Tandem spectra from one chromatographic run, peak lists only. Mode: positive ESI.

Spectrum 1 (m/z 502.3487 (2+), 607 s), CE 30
0-10%: m/z 102.068 / 110.733 / 383.887 / 712.693
10-30%: m/z 87.045 / 91.597 / 131.071 / 147.081 / 165.091 / 209.117 / 247.206 / 291.233 / 429.254 / 495.641 / 881.044
30-70%: m/z 71.086 / 85.102 / 91.591 / 121.065 / 177.112
70-100%: m/z 89.061 / 133.086

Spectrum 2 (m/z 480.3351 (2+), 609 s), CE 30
0-10%: m/z 74.046 / 132.549 / 361.456 / 379.489 / 407.594
10-30%: m/z 87.045 / 91.593 / 97.102 / 165.092 / 175.406 / 177.112 / 247.207 / 291.233 / 865.676
30-70%: m/z 71.086 / 85.102 / 121.065
70-100%: m/z 89.060 / 133.086

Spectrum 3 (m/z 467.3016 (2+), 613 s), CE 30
0-10%: m/z 73.029 / 90.064 / 91.590 / 91.596 / 107.070 / 131.071 / 134.089 / 146.094 / 149.118 / 155.099 / 175.096 / 199.126 / 203.128 / 221.139 / 239.148
10-30%: m/z 80.055 / 87.045 / 102.068 / 124.081 / 177.112
70-100%: m/z 89.061 / 133.086

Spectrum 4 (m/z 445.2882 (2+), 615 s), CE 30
0-10%: m/z 69.070 / 91.589 / 91.595 / 107.071 / 124.081 / 131.071 / 134.090 / 146.094 / 149.118 / 155.099 / 155.601 / 199.125 / 221.140 / 283.176 / 359.034
10-30%: m/z 73.029 / 80.055 / 87.045 / 102.068 / 177.113
70-100%: m/z 89.061 / 133.086

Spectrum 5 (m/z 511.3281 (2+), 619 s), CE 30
0-10%: m/z 78.736 / 80.055 / 84.088 / 94.891 / 131.071 / 149.117 / 155.099 / 215.611 / 224.318 / 535.097 / 711.096 / 839.653 / 860.238 / 860.433
10-30%: m/z 73.029 / 87.045 / 91.593 / 102.068
30-70%: m/z 177.112
70-100%: m/z 89.060 / 133.086

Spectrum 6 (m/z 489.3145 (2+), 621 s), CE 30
0-10%: m/z 73.029 / 80.055 / 89.425 / 90.064 / 91.591 / 91.596 / 102.068 / 115.076 / 124.081 / 134.089 / 137.866 / 146.094 / 149.118 / 155.100 / 159.843 / 199.126 / 221.139 / 371.255
10-30%: m/z 87.045
30-70%: m/z 177.113
70-100%: m/z 89.061 / 133.086

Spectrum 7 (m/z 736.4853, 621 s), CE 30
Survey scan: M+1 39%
30-70%: m/z 71.086 / 122.914 / 133.086 / 165.189 / 507.071 / 548.876 / 601.249
70-100%: m/z 87.045 / 89.061 / 103.039

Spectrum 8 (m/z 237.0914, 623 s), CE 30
0-10%: m/z 78.998 / 88.969 / 90.948 / 90.977 / 113.964 / 139.055 / 146.974 / 149.024 / 156.011 / 174.021 / 179.143
10-30%: m/z 111.024 / 111.985 / 130.979 / 167.050 / 177.034 / 195.045
30-70%: m/z 97.008 / 106.993 / 134.987
70-100%: m/z 125.003 / 152.998

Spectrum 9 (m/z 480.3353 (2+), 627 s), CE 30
0-10%: m/z 72.090 / 124.082 / 149.096 / 177.494 / 209.118 / 257.544 / 597.787 / 709.213 / 734.930
10-30%: m/z 91.593 / 102.068 / 147.082 / 165.091 / 247.207 / 291.233
30-70%: m/z 85.102 / 87.045 / 121.065 / 177.112
70-100%: m/z 71.086 / 89.061 / 133.086

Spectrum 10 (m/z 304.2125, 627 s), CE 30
0-10%: m/z 112.121 / 199.170
30-70%: m/z 69.071
70-100%: m/z 111.117

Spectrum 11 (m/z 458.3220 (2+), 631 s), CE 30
0-10%: m/z 90.064 / 107.071 / 117.091 / 134.090 / 149.096 / 149.118 / 175.097 / 209.118 / 248.901
10-30%: m/z 87.045 / 91.593 / 131.071 / 147.081 / 177.113 / 247.206 / 291.232
30-70%: m/z 121.065 / 165.092
70-100%: m/z 71.086 / 85.102 / 89.061 / 133.086

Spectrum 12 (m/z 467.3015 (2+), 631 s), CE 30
0-10%: m/z 73.065 / 80.055 / 90.064 / 91.593 / 107.071 / 124.081 / 131.071 / 134.090 / 146.094 / 149.118 / 155.099 / 164.105 / 199.126 / 221.139 / 327.199 / 606.060
10-30%: m/z 73.029 / 87.045 / 102.068
30-70%: m/z 177.112
70-100%: m/z 89.061 / 133.086

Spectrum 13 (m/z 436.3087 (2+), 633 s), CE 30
0-10%: m/z 72.090 / 73.065 / 90.064 / 91.595 / 93.055 / 122.069 / 131.071 / 134.090 / 147.081 / 149.118 / 221.138
10-30%: m/z 87.045 / 177.113 / 209.117 / 247.205 / 291.233
30-70%: m/z 85.102 / 121.065 / 133.086 / 165.091
70-100%: m/z 71.086 / 89.061

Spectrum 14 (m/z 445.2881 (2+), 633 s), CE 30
0-10%: m/z 73.029 / 73.066 / 78.789 / 90.064 / 90.977 / 91.592 / 124.081 / 131.070 / 134.090 / 149.118 / 155.099 / 185.090 / 199.628 / 221.141 / 339.189 / 359.028
10-30%: m/z 80.055 / 87.045 / 102.068 / 177.113
30-70%: m/z 133.086
70-100%: m/z 89.061

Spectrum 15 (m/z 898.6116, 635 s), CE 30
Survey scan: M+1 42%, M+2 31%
10-30%: m/z 71.086 / 105.928
30-70%: m/z 253.232 / 545.355 / 632.754
70-100%: m/z 89.060

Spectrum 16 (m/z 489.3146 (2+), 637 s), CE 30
0-10%: m/z 73.066 / 90.064 / 124.081 / 134.090 / 149.117 / 155.100 / 155.602 / 164.105 / 199.126 / 221.140 / 239.149 / 265.165 / 465.341 / 643.237 / 814.958
10-30%: m/z 73.029 / 80.055 / 87.045 / 102.068 / 177.113
70-100%: m/z 89.061 / 133.086

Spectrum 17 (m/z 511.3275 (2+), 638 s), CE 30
0-10%: m/z 73.029 / 79.263 / 80.055 / 93.220 / 94.772 / 103.057 / 117.092 / 118.125 / 124.081 / 149.117 / 173.837 / 178.373 / 917.196
10-30%: m/z 87.045 / 91.595 / 102.068
30-70%: m/z 177.113
70-100%: m/z 89.061 / 133.086

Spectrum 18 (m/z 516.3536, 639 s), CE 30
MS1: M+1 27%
10-30%: m/z 165.191 / 285.274
30-70%: m/z 71.086 / 85.102 / 87.045 / 89.061 / 106.083 / 121.066 / 133.087 / 230.280 / 291.235 / 330.170 / 433.183 / 479.919
70-100%: m/z 103.040

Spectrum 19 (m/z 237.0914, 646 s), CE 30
0-10%: m/z 78.998 / 88.969 / 90.977 / 113.964 / 139.055 / 146.974 / 148.990 / 149.024 / 156.011 / 174.022 / 179.143
10-30%: m/z 111.024 / 111.985 / 130.979 / 167.050 / 177.034 / 195.045
30-70%: m/z 97.008 / 106.993 / 134.987
70-100%: m/z 125.003 / 152.998

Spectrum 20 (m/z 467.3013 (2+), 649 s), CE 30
0-10%: m/z 73.029 / 73.065 / 80.055 / 90.064 / 91.592 / 107.071 / 124.081 / 131.071 / 134.089 / 146.094 / 149.118 / 164.105 / 178.116 / 199.125 / 221.139 / 283.176
10-30%: m/z 87.045 / 102.068 / 155.099 / 177.113
70-100%: m/z 89.061 / 133.086

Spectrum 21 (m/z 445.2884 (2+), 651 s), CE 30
0-10%: m/z 80.056 / 102.068 / 107.071 / 134.090 / 149.118 / 153.973 / 175.097 / 178.115 / 199.126 / 221.138 / 359.029 / 360.034 / 403.041 / 520.616
10-30%: m/z 73.029 / 87.045 / 91.592 / 124.081 / 155.100
30-70%: m/z 177.112
70-100%: m/z 89.061 / 133.086

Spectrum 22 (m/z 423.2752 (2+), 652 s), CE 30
0-10%: m/z 59.406 / 63.172 / 69.730 / 71.069 / 73.029 / 78.738 / 118.807 / 124.582 / 131.200
10-30%: m/z 69.296 / 80.055 / 91.590 / 91.596 / 102.068 / 107.070 / 125.331 / 142.840 / 344.053 / 546.659
30-70%: m/z 133.086 / 177.113
70-100%: m/z 89.061

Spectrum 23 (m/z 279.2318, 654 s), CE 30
0-10%: m/z 57.071 / 90.977 / 135.946 / 150.027 / 153.956 / 167.035 / 172.953 / 179.000 / 191.071 / 209.081
70-100%: m/z 149.024

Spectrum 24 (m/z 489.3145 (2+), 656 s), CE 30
0-10%: m/z 73.029 / 90.064 / 91.590 / 91.595 / 107.071 / 111.074 / 124.081 / 131.071 / 134.089 / 149.118 / 155.099 / 199.126 / 221.139 / 283.177 / 469.336 / 486.146
10-30%: m/z 80.055 / 87.045 / 102.068 / 177.113
70-100%: m/z 89.061 / 133.086

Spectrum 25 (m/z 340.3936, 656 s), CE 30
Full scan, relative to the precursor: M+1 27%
0-10%: m/z 57.071 / 79.999 / 205.256
70-100%: m/z 340.395

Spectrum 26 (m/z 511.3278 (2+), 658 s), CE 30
0-10%: m/z 75.657 / 90.064 / 102.068 / 124.081 / 154.338 / 221.139 / 268.803 / 324.831 / 406.127 / 471.665 / 544.766 / 561.951 / 639.577 / 782.405 / 824.448
10-30%: m/z 73.029 / 80.055 / 87.045 / 91.593 / 177.113
70-100%: m/z 89.061 / 133.086

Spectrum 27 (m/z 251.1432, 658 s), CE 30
0-10%: m/z 64.017 / 78.998 / 80.949 / 83.988 / 90.978 / 101.097 / 113.964 / 139.055 / 149.024 / 149.044 / 149.940 / 168.054 / 180.165 / 209.101 / 222.961 / 233.192
10-30%: m/z 59.050 / 101.060 / 167.051
30-70%: m/z 97.009 / 106.993
70-100%: m/z 125.003

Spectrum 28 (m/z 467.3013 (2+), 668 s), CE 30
0-10%: m/z 80.055 / 90.064 / 91.591 / 107.071 / 131.071 / 134.089 / 146.094 / 149.117 / 155.100 / 175.098 / 177.615 / 199.126 / 221.139 / 283.176 / 321.404
10-30%: m/z 73.029 / 87.045 / 102.068 / 124.081 / 177.113
70-100%: m/z 89.061 / 133.086

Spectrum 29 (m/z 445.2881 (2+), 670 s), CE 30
0-10%: m/z 73.029 / 80.055 / 102.068 / 124.081 / 134.090 / 146.094 / 149.118 / 155.100 / 155.603 / 199.126 / 221.138 / 283.174 / 327.201 / 359.030 / 535.779 / 536.897 / 779.010
10-30%: m/z 87.045 / 91.592 / 177.112
70-100%: m/z 89.061 / 133.086

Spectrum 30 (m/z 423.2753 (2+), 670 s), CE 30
0-10%: m/z 82.263 / 97.047 / 101.539 / 102.435 / 103.920 / 107.646 / 146.595 / 355.688
10-30%: m/z 73.029 / 87.045 / 90.978 / 91.591 / 91.596 / 124.081 / 127.113 / 177.113 / 235.230 / 371.295 / 391.836 / 519.927
70-100%: m/z 89.061 / 133.086

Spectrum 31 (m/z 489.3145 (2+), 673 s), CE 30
0-10%: m/z 73.066 / 77.523 / 80.055 / 97.156 / 107.071 / 124.081 / 131.071 / 146.094 / 149.117 / 151.342 / 155.099 / 199.126 / 221.139 / 293.210 / 391.989
10-30%: m/z 73.029 / 87.045 / 91.593 / 102.068 / 177.113
70-100%: m/z 89.061 / 133.086

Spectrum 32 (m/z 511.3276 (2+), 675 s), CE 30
0-10%: m/z 73.029 / 76.832 / 78.985 / 80.055 / 102.068 / 116.348 / 182.328 / 220.621 / 241.244 / 281.861 / 354.423 / 680.204 / 782.606 / 786.560 / 790.489 / 979.322
10-30%: m/z 87.045 / 91.593 / 124.082
30-70%: m/z 177.113
70-100%: m/z 89.061 / 133.086

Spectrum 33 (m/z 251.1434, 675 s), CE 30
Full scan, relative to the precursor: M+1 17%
0-10%: m/z 57.071 / 64.017 / 67.030 / 78.998 / 80.949 / 84.097 / 98.985 / 101.061 / 101.097 / 105.963 / 139.055 / 149.039 / 152.943 / 209.100 / 217.012
10-30%: m/z 59.050 / 167.050 / 222.962
30-70%: m/z 97.008 / 106.993
70-100%: m/z 125.003

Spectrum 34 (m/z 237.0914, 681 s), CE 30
0-10%: m/z 78.998 / 90.978 / 111.985 / 113.964 / 130.980 / 146.974 / 148.991 / 149.024 / 149.039 / 156.011 / 174.022 / 179.143 / 237.092
10-30%: m/z 111.024 / 167.050 / 177.035 / 195.045
30-70%: m/z 97.008 / 106.993 / 134.987
70-100%: m/z 125.003 / 152.998

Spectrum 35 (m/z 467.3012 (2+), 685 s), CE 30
0-10%: m/z 73.029 / 73.065 / 80.055 / 91.592 / 107.071 / 124.081 / 131.071 / 134.090 / 146.095 / 149.118 / 155.100 / 175.097 / 178.116 / 199.126 / 221.139 / 327.076 / 329.840
10-30%: m/z 87.045 / 102.068 / 177.112
30-70%: m/z 133.086
70-100%: m/z 89.061

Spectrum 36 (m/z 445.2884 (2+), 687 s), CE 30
0-10%: m/z 90.064 / 91.058 / 107.071 / 134.090 / 146.094 / 149.118 / 155.099 / 199.125 / 211.188 / 221.138 / 227.212 / 429.252
10-30%: m/z 73.029 / 80.055 / 87.045 / 91.593 / 102.068 / 124.081 / 177.113 / 210.186
70-100%: m/z 89.061 / 133.086

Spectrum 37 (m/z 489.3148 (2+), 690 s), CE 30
0-10%: m/z 73.029 / 73.066 / 80.055 / 90.064 / 91.591 / 99.494 / 107.071 / 122.423 / 124.081 / 146.094 / 149.118 / 155.099 / 155.601 / 175.098 / 206.617 / 221.138 / 363.630
10-30%: m/z 87.045 / 102.068 / 177.113
30-70%: m/z 133.086
70-100%: m/z 89.061

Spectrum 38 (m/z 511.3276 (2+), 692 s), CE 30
0-10%: m/z 71.102 / 80.055 / 107.071 / 114.917 / 124.012 / 124.081 / 127.506 / 135.651 / 149.118 / 296.391 / 314.381 / 403.754 / 469.076 / 589.662 / 764.589
10-30%: m/z 73.029 / 87.045 / 91.593 / 102.068
30-70%: m/z 177.113
70-100%: m/z 89.061 / 133.086

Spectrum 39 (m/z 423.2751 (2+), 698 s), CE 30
0-10%: m/z 59.697 / 63.807 / 67.855 / 73.850 / 76.926 / 81.896 / 105.086 / 107.071 / 148.605 / 154.321
10-30%: m/z 80.055 / 87.045 / 90.977 / 124.082 / 149.024 / 177.113 / 358.864 / 443.477 / 581.520
30-70%: m/z 91.594
70-100%: m/z 89.061 / 133.086

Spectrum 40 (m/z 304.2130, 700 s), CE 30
0-10%: m/z 71.050 / 112.121 / 199.170
30-70%: m/z 69.071
70-100%: m/z 111.117

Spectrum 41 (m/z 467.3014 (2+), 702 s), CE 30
0-10%: m/z 90.063 / 91.591 / 107.071 / 124.081 / 131.071 / 134.089 / 146.094 / 149.118 / 155.100 / 164.105 / 168.108 / 175.097 / 178.116 / 199.126 / 874.508
10-30%: m/z 73.029 / 80.055 / 87.045 / 102.068 / 177.113
70-100%: m/z 89.060 / 133.086

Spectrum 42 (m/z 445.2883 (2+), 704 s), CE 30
0-10%: m/z 73.029 / 73.065 / 80.055 / 90.064 / 91.595 / 102.068 / 107.071 / 124.082 / 131.071 / 134.089 / 146.094 / 149.118 / 155.100 / 199.126 / 221.138 / 338.147 / 359.030 / 746.702
10-30%: m/z 87.045 / 177.112
30-70%: m/z 133.086
70-100%: m/z 89.061

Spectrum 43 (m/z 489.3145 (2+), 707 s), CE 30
0-10%: m/z 73.029 / 80.055 / 90.064 / 91.591 / 102.068 / 124.081 / 131.071 / 134.090 / 146.094 / 149.118 / 155.099 / 175.097 / 199.629 / 221.138 / 466.804 / 495.055 / 733.715 / 783.183
10-30%: m/z 87.045 / 177.113
70-100%: m/z 89.060 / 133.086

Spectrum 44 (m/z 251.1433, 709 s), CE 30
0-10%: m/z 57.071 / 64.017 / 78.998 / 101.060 / 101.097 / 148.019 / 149.024 / 149.038 / 167.963 / 209.100 / 213.754
10-30%: m/z 59.050 / 167.051 / 222.960
30-70%: m/z 97.008 / 106.993
70-100%: m/z 125.003

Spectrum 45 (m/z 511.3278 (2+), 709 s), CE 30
0-10%: m/z 73.029 / 73.756 / 77.296 / 80.055 / 82.565 / 84.111 / 89.832 / 102.068 / 119.121 / 149.118 / 155.100 / 164.105 / 171.269 / 254.198 / 451.877 / 688.049
10-30%: m/z 87.045 / 91.594
30-70%: m/z 177.112
70-100%: m/z 89.060 / 133.086

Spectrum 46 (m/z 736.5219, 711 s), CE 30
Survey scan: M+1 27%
30-70%: m/z 85.062 / 261.220 / 615.258 / 715.469
70-100%: m/z 89.060 / 133.086

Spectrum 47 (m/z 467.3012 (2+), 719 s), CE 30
0-10%: m/z 73.029 / 90.064 / 91.594 / 102.068 / 107.071 / 117.092 / 124.081 / 131.070 / 134.090 / 146.094 / 149.117 / 155.099 / 175.097 / 177.614 / 199.125 / 221.138 / 327.200
10-30%: m/z 80.055 / 87.045 / 177.113
70-100%: m/z 89.060 / 133.086

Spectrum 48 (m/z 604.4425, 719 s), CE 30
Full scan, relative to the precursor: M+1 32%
30-70%: m/z 71.086 / 85.102 / 133.087 / 261.221 / 264.121 / 384.103 / 473.891 / 540.440
70-100%: m/z 89.060

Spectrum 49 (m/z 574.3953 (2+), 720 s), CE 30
10-30%: m/z 111.492 / 120.899 / 153.521 / 161.176 / 176.167 / 195.080 / 219.988 / 247.207 / 372.691 / 425.942 / 659.754 / 1040.997
30-70%: m/z 85.102 / 89.060 / 117.055 / 121.065 / 165.091 / 291.232 / 1046.276
70-100%: m/z 91.594 / 133.086

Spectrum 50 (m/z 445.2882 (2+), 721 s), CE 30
0-10%: m/z 73.065 / 91.591 / 102.570 / 107.070 / 134.089 / 146.094 / 199.126 / 221.139 / 265.166 / 283.174 / 437.490 / 531.090
10-30%: m/z 73.029 / 80.055 / 87.045 / 102.068 / 124.081 / 149.118 / 155.099
30-70%: m/z 177.112
70-100%: m/z 89.061 / 133.086

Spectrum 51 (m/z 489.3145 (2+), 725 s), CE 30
0-10%: m/z 73.029 / 73.065 / 79.964 / 80.055 / 90.064 / 91.592 / 102.253 / 124.081 / 131.071 / 134.090 / 146.094 / 149.118 / 155.099 / 164.105 / 199.126 / 221.139 / 295.149
10-30%: m/z 87.045 / 102.068 / 177.112
70-100%: m/z 89.061 / 133.086

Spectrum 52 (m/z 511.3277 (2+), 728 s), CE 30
0-10%: m/z 73.029 / 80.055 / 89.970 / 91.590 / 92.033 / 96.699 / 107.071 / 149.118 / 155.099 / 199.126 / 226.558 / 257.222 / 447.194 / 625.221 / 639.586
10-30%: m/z 87.045 / 91.595 / 102.068 / 124.081 / 177.112
70-100%: m/z 89.060 / 133.086

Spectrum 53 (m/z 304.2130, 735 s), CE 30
0-10%: m/z 71.050 / 112.121 / 199.170
10-30%: m/z 69.071
70-100%: m/z 111.117

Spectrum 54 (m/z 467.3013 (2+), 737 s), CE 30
0-10%: m/z 73.066 / 80.055 / 87.045 / 90.064 / 90.977 / 91.593 / 107.071 / 124.081 / 131.071 / 134.090 / 146.094 / 149.117 / 155.099 / 178.117 / 199.126 / 221.139 / 283.176
10-30%: m/z 73.029 / 102.068 / 177.112
70-100%: m/z 89.060 / 133.086

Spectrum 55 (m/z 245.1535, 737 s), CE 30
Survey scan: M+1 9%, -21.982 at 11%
0-10%: m/z 114.956 / 115.964 / 120.981 / 129.055 / 132.967 / 161.958 / 162.008 / 167.050 / 181.039 / 186.044 / 204.054 / 205.075 / 216.759
10-30%: m/z 102.971 / 125.987 / 143.997 / 145.017 / 161.969 / 203.107 / 245.154
30-70%: m/z 163.028
70-100%: m/z 84.960

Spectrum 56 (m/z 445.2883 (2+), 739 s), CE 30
0-10%: m/z 73.065 / 80.056 / 90.064 / 91.058 / 91.592 / 107.071 / 131.071 / 146.094 / 149.118 / 221.138 / 265.162 / 591.352 / 654.203 / 756.714 / 858.206
10-30%: m/z 73.029 / 87.045 / 102.068 / 124.081
30-70%: m/z 177.113
70-100%: m/z 89.061 / 133.086

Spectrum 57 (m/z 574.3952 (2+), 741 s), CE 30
30-70%: m/z 79.522 / 89.462 / 93.045 / 98.882 / 133.087 / 177.909 / 206.769 / 288.489 / 325.367 / 331.528 / 381.800 / 408.786 / 426.795 / 486.514 / 653.811
70-100%: m/z 91.590 / 91.596 / 117.055

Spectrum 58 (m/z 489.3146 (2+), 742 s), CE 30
0-10%: m/z 91.593 / 107.071 / 119.883 / 124.081 / 131.070 / 134.089 / 149.117 / 162.520 / 178.115 / 221.139 / 573.770 / 757.133 / 845.558 / 903.981
10-30%: m/z 73.029 / 80.055 / 87.045 / 102.068 / 155.099 / 177.113
30-70%: m/z 133.086
70-100%: m/z 89.061

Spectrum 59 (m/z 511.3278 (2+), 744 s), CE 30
0-10%: m/z 80.055 / 102.068 / 107.071 / 131.070 / 134.651 / 140.204 / 146.094 / 149.117 / 173.241 / 199.126 / 294.321 / 382.607 / 860.273
10-30%: m/z 73.029 / 87.045 / 91.593 / 177.112
70-100%: m/z 89.061 / 133.086

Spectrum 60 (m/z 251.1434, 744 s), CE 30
0-10%: m/z 57.071 / 78.998 / 80.949 / 98.985 / 101.097 / 117.091 / 136.954 / 137.097 / 139.019 / 139.055 / 149.023 / 149.039 / 193.086 / 209.100 / 222.961 / 228.923
10-30%: m/z 59.050 / 101.060 / 167.051
30-70%: m/z 97.008 / 106.993
70-100%: m/z 125.003

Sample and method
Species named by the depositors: Reticulitermes speratus
Acquired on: Q Exactive
This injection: sex: male; isolate: PKMC_MT548; organism: Reticulitermes speratus
